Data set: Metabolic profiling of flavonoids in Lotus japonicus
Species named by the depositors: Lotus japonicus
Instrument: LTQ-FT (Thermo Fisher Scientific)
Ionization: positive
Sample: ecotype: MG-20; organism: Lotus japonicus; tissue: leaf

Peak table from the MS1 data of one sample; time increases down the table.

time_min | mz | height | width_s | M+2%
48.79 | 235.1803 | 1.6e4 | 8 | -
48.80 | 381.0354 | 1.6e4 | 3 | -
48.82 | 271.1878 | 3.0e4 | 7 | -
48.83 | 541.2782 | 3.0e4 | 4 | -
48.85 | 250.2091 | 3.2e4 | 3 | -
48.87 | 249.2058 | 4.3e4 | 10 | -
48.87 | 405.2076 | 1.3e4 | 8 | -
48.88 | 378.0349 | 6.4e4 | 6 | -
48.88 | 562.8425 | 1.9e4 | 18 | -
48.88 | 304.6405 | 1.7e4 | 13 | -
48.92 | 988.4221 | 1.4e4 | 16 | -
48.93 | 266.2324 | 3.3e4 | 9 | -
48.94 | 364.6408 | 4.9e4 | 3 | -
48.96 | 249.2059 | 3.7e4 | 8 | -
48.98 | 817.9886 | 1.9e4 | 15 | -
48.98 | 752.2462 | 1.9e4 | 10 | -
48.98 | 729.2827 | 1.7e4 | 14 | -
48.99 | 433.1131 | 2.5e4 | 15 | -
48.99 | 378.0349 | 6.5e4 | 8 | -
48.99 | 690.3329 | 3.4e4 | 11 | -
48.99 | 235.1803 | 1.4e4 | 5 | -
49.01 | 728.2796 | 4.3e4 | 11 | -
49.01 | 266.2323 | 3.2e4 | 5 | -
49.01 | 426.2485 | 2.7e4 | 11 | -
49.01 | 559.3618 | 1.4e4 | 101 | -
49.03 | 814.9873 | 4.7e4 | 32 | 103
49.03 | 558.2908 | 1.5e4 | 8 | -
49.03 | 814.9623 | 2.4e4 | 3 | -
49.04 | 744.2523 | 1.7e4 | 12 | -
49.05 | 377.0395 | 7.8e4 | 3 | -
49.08 | 610.2728 | 5.6e4 | 4 | -
49.08 | 1139.6127 | 2.8e4 | 4 | -
49.08 | 818.9627 | 1.5e4 | 4 | -
49.09 | 376.0379 | 7.3e4 | 10 | -
49.09 | 304.6405 | 1.6e4 | 10 | -
49.09 | 235.1802 | 1.6e4 | 5 | -
49.10 | 405.2077 | 1.3e4 | 17 | -
49.10 | 503.1549 | 1.3e4 | 10 | -
49.13 | 810.3949 | 7.0e4 | 3 | -
49.14 | 378.0349 | 7.4e4 | 9 | -
